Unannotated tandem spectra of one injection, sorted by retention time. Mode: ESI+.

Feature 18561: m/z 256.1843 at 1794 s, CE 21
96.9137 15
108.9980 17
149.9104 21
157.8765 17
177.0370 17
194.0091 143
254.0071 18
256.1842 999

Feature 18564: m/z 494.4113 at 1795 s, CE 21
52.6492 838
62.2894 877
71.7348 999
85.7252 870
91.5803 756
92.3462 974
95.1692 959
116.6257 762
178.1456 794
380.0787 798
460.1156 814

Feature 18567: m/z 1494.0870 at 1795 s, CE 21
183.8050 868
196.8777 788
232.9262 748
388.2827 896
457.9278 837
495.3710 999
496.8309 861

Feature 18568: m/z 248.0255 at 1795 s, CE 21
102.9239 122
113.8512 137
174.9729 188
248.0258 999

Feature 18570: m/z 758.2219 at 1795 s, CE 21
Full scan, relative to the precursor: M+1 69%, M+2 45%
149.0451 72
167.0551 51
221.0845 93
225.0433 58
239.0951 59
281.0513 132
299.0617 339
341.0175 45
355.0696 173
359.0286 180
415.0361 144
429.0881 164
503.1085 149
758.2217 999

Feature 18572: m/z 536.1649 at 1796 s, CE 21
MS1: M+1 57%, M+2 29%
234.9189 310
281.0523 367
299.0616 582
468.8294 324
536.1667 999

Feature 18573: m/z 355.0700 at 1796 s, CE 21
73.0468 167
95.9243 77
285.0096 240
355.0698 999

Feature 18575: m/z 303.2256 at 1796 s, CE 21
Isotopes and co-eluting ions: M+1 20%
55.0070 393
102.1278 999
151.1552 376
213.1208 361

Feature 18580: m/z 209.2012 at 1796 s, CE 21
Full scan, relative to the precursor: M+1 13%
50.9528 20
137.8815 21
152.1087 23
209.2011 999

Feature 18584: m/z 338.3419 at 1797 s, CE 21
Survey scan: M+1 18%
50.9724 120
58.0542 105
60.9526 96
88.8767 121
100.8852 100
135.0220 124
160.2079 104
173.1415 114
177.9573 106
237.0654 111
266.8292 102
266.9655 111
338.3417 999

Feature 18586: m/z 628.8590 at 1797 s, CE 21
93.9205 188
96.9480 137
180.8741 159
203.0859 999
343.3108 150
456.1302 171
532.2894 170
541.1071 150

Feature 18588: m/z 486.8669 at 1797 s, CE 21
58.0477 999
102.0048 808
150.1547 901
151.9549 817
213.7594 759
323.1180 966
403.2471 954

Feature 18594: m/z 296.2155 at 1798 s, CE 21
90.9766 179
125.1073 230
136.0257 75
207.1854 539
296.2156 999

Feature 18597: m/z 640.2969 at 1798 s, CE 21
143.1737 859
175.9000 899
189.9235 881
195.0993 890
199.0838 979
345.9558 950
350.0411 887
376.8478 999

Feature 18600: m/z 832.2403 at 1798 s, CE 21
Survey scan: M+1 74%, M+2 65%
151.9639 47
203.0856 265
221.0847 68
225.0434 72
239.0954 96
281.0516 56
299.0620 168
303.9142 49
355.0697 523
359.0273 103
385.8412 54
415.0367 87
618.0688 56
832.2401 999

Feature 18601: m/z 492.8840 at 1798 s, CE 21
55.9626 79
58.0527 80
62.0247 96
102.1277 999
158.9643 292
201.0457 76
225.8345 76
239.0814 77
463.2861 87
492.8827 120

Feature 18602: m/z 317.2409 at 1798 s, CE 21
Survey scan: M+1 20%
50.9587 170
64.0276 184
102.1276 870
148.9334 214
203.0850 999
232.2040 183
301.1078 206

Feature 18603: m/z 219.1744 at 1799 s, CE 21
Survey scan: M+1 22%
103.9571 56
115.1385 51
135.9952 58
192.1196 59
219.1743 999

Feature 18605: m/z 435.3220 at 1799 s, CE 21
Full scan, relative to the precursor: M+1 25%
199.8926 818
222.9328 901
360.0657 858
382.1007 999

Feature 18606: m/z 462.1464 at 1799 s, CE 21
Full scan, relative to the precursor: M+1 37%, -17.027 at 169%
74.9375 999
89.8755 790
173.1979 897
189.0622 939

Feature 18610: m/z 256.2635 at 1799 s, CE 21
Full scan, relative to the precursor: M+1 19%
57.0252 14
194.0094 89
256.2633 999

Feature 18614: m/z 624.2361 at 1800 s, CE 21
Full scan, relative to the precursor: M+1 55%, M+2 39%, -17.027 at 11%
104.9661 155
107.1414 167
126.0492 150
189.0775 156
203.0852 999
221.0842 366
226.0752 191
239.0950 222
246.0529 159
309.3461 170
361.2280 165
401.8698 156
430.3695 181
624.2368 517

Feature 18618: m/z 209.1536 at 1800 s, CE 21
58.9732 151
63.0735 158
125.0502 159
144.1342 156
203.0853 916
206.9096 165
209.1536 999

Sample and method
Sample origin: Homo sapiens; human cytomegalovirus
Acquired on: Thermo Orbitrap Exploris 240
Preparation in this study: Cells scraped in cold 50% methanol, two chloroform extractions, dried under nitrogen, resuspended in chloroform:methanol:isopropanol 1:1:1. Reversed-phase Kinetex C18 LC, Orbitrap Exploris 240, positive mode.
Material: cultured primary fibroblast cells
Treatment: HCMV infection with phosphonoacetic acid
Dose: 100 ug/mL
Strain: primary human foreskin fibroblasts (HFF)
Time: 72 hours post infection
Method: positive mode, reversed phase C18
Data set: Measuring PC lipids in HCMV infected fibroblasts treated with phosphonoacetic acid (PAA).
